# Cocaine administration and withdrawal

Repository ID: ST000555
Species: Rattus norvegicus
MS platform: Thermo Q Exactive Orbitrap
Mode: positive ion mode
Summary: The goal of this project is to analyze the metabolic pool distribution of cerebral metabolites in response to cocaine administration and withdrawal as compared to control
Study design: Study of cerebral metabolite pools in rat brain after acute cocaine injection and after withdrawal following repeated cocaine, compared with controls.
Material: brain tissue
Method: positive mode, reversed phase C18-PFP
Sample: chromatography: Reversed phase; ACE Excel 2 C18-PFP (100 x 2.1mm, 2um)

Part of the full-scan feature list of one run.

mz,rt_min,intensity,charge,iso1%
186.2,4.90,2.0e5,-,-
209.2,4.97,5.5e5,1,18
165.0,4.98,1.6e5,-,-
179.2,4.99,8.0e5,-,-
468.1,4.99,5.7e5,1,25
300.2,5.04,1.9e5,-,-
330.0,5.07,4.6e5,1,26
335.2,5.07,1.8e5,1,32
234.0,5.07,1.8e5,1,25
217.1,5.08,2.2e5,-,-
288.4,5.08,2.1e5,-,-
334.0,5.08,2.0e5,-,-
306.2,5.09,6.3e6,1,17
289.0,5.09,1.1e6,1,14
311.3,5.09,3.6e5,1,22
262.0,5.11,4.9e5,1,17
245.1,5.11,2.9e5,-,-
267.2,5.11,1.6e5,-,-
540.2,5.12,3.5e5,1,31
341.9,5.12,2.0e5,1,28
277.8,5.13,3.3e5,1,21
229.2,5.13,2.1e5,1,23
283.2,5.13,1.7e5,-,-
246.1,5.14,3.1e5,1,22
260.0,5.15,2.9e5,-,-
354.2,5.16,4.7e5,1,21
359.3,5.16,2.1e5,-,-
324.4,5.17,2.2e6,1,23
323.5,5.17,3.9e5,-,-
346.3,5.17,1.7e5,-,-
332.0,5.19,1.3e6,1,18
337.2,5.19,4.6e5,1,24
235.2,5.19,1.7e5,-,-
426.2,5.20,3.3e5,1,31
341.9,5.20,2.3e5,-,-
612.2,5.20,1.7e5,1,39
329.9,5.25,5.7e5,1,22
313.1,5.25,2.7e5,-,-
378.2,5.26,1.7e7,1,22
361.1,5.26,3.3e6,1,24
383.3,5.26,1.5e6,1,20
360.4,5.26,4.8e5,-,-
334.1,5.27,6.3e5,1,28
87.1,5.27,4.6e5,-,-
279.1,5.27,4.3e5,1,21
339.3,5.27,2.3e5,-,-
272.0,5.28,1.6e5,-,-
290.0,5.34,2.3e5,1,20
206.2,5.34,1.5e5,-,-
252.1,5.34,2.0e5,1,28
304.1,5.37,2.2e5,1,22
542.4,5.38,2.5e5,1,43
500.2,5.39,1.9e5,1,47
450.2,5.39,1.7e7,1,24
433.1,5.39,4.8e6,1,21
455.4,5.39,2.3e6,1,27
492.1,5.39,1.9e5,1,41
368.2,5.42,1.9e5,1,27
494.4,5.43,2.4e5,1,31
544.4,5.46,2.4e5,1,35
502.3,5.46,2.1e5,1,32
520.4,5.47,3.1e5,-,-
394.1,5.48,7.4e5,1,23
478.3,5.48,2.9e5,1,27
399.3,5.48,2.7e5,1,36
522.3,5.49,1.3e7,1,28
505.2,5.49,2.2e6,1,26
527.5,5.49,1.9e6,1,31
504.5,5.50,2.3e5,-,-
370.1,5.50,7.2e5,1,24
375.4,5.50,2.1e5,1,36
680.1,5.53,1.8e5,1,68
346.2,5.54,2.8e5,1,25
642.3,5.54,2.1e5,1,45
496.4,5.55,1.7e5,1,38
396.1,5.56,1.3e6,1,26
401.4,5.56,3.8e5,1,28
522.4,5.57,6.7e5,-,-
594.3,5.58,1.3e7,1,29
599.6,5.58,2.3e6,1,33
577.2,5.58,1.5e6,1,27
480.3,5.58,6.4e5,1,26
544.4,5.58,2.9e5,1,27
320.2,5.58,2.6e5,1,27
502.4,5.58,2.1e5,1,33
576.5,5.59,1.8e5,-,-
372.2,5.59,5.1e5,1,22
377.4,5.59,1.7e5,1,40
422.2,5.60,1.7e5,-,-
606.3,5.61,3.0e5,1,37
608.3,5.61,1.6e5,-,-
96.9,5.61,1.7e5,-,-
656.2,5.63,3.0e5,1,46
456.2,5.63,2.4e5,1,46
718.3,5.66,2.3e5,1,37
666.3,5.67,4.6e6,1,40
671.6,5.67,1.2e6,1,37
649.3,5.67,3.8e5,1,44
353.4,5.68,1.8e5,1,33
348.1,5.69,3.4e5,1,33
322.2,5.69,2.3e5,1,22
374.1,5.72,1.6e6,1,22
734.6,5.72,5.8e5,-,-
379.4,5.72,5.6e5,1,21
348.2,5.73,2.4e5,-,-
160.9,5.74,1.7e5,-,-
379.0,5.76,1.8e5,-,-
738.4,5.76,1.8e6,1,40
378.3,5.76,3.9e5,-,-
743.7,5.76,1.9e5,1,47
538.3,5.76,1.7e5,1,43
380.8,5.76,1.6e5,-,-
582.2,5.85,1.5e5,1,50
810.4,5.86,4.6e5,1,42
414.3,5.86,3.9e5,1,9
716.3,5.88,2.3e5,1,42
391.1,5.89,4.1e5,1,31
413.4,5.89,1.7e5,-,-
381.4,5.90,3.8e5,1,21
376.1,5.90,1.1e6,1,19
632.2,5.90,5.3e5,1,48
738.6,5.90,3.1e5,1,39
388.0,5.90,3.0e5,1,29
96.9,5.95,1.5e5,-,-
417.4,5.97,3.3e5,1,21
805.3,5.98,2.4e7,-,-
806.9,5.98,5.9e6,-,-
811.0,5.98,5.7e6,1,39
808.6,5.98,5.1e5,-,-
410.3,5.98,3.5e5,-,-
650.3,5.98,3.3e5,1,66
454.0,5.98,2.7e5,-,-
826.0,5.98,1.8e5,-,-
619.2,5.98,1.6e5,-,-
395.1,5.99,1.3e7,1,24
623.5,5.99,7.3e6,-,-
625.2,5.99,5.4e6,1,31
810.1,5.99,1.1e6,-,-
802.9,5.99,8.9e5,-,-
411.9,5.99,6.0e5,-,-
818.7,5.99,5.2e5,1,77
619.6,5.99,3.2e5,-,-
620.4,5.99,3.1e5,-,-
412.8,5.99,2.7e5,-,-
621.5,5.99,2.6e5,-,-
687.1,5.99,2.5e5,-,-
185.1,5.99,2.1e5,-,-
427.3,5.99,1.8e5,-,-
603.7,5.99,1.8e5,1,52
624.4,5.99,4.9e6,-,-
898.0,5.99,4.4e5,1,65
896.9,5.99,3.9e5,-,-
264.9,5.99,2.7e5,1,10
153.1,5.99,2.7e5,1,8
900.9,5.99,2.4e5,1,48
688.6,5.99,2.0e5,-,-
809.2,5.99,1.8e5,-,-
689.5,5.99,1.8e5,-,-
817.8,5.99,1.7e5,-,-
692.3,5.99,1.6e5,-,-
428.2,5.99,1.6e5,-,-
896.1,5.99,1.6e5,-,-
690.3,5.99,1.5e5,1,68
503.2,6.00,4.1e5,1,41
426.3,6.00,3.3e5,-,-
505.3,6.00,2.6e5,-,-
507.3,6.00,2.1e5,1,26
506.3,6.00,2.0e5,-,-
204.1,6.01,1.7e5,-,-
172.9,6.01,7.8e5,-,-
204.8,6.01,6.0e5,1,24
174.9,6.01,4.8e5,-,-
206.7,6.01,3.3e5,-,-
326.7,6.01,2.9e5,-,-
330.8,6.01,2.7e5,1,28
177.0,6.01,2.7e5,-,-
208.7,6.01,2.4e5,-,-
328.8,6.02,2.6e5,-,-
161.0,6.02,1.8e5,-,-
610.3,6.06,1.6e5,-,-
608.3,6.07,4.4e5,1,38
632.2,6.13,1.5e5,-,-
658.2,6.14,5.6e5,1,45
532.2,6.15,6.1e5,1,36
282.7,6.19,1.6e5,-,-
658.2,6.24,5.6e5,-,-
186.9,6.24,1.8e5,-,-
141.2,6.24,1.5e5,-,-
87.2,6.26,3.6e5,-,-
139.1,6.26,2.9e5,-,-
180.3,6.27,1.9e5,-,-
204.9,6.27,1.7e5,-,-
181.1,6.27,3.8e5,-,-
198.9,6.28,1.5e5,-,-
125.1,6.29,2.6e5,-,-
145.1,6.29,4.8e5,1,15
96.8,6.30,8.0e5,1,4
182.0,6.30,2.7e5,1,20
195.8,6.31,9.8e5,1,13
195.2,6.38,2.2e5,-,-
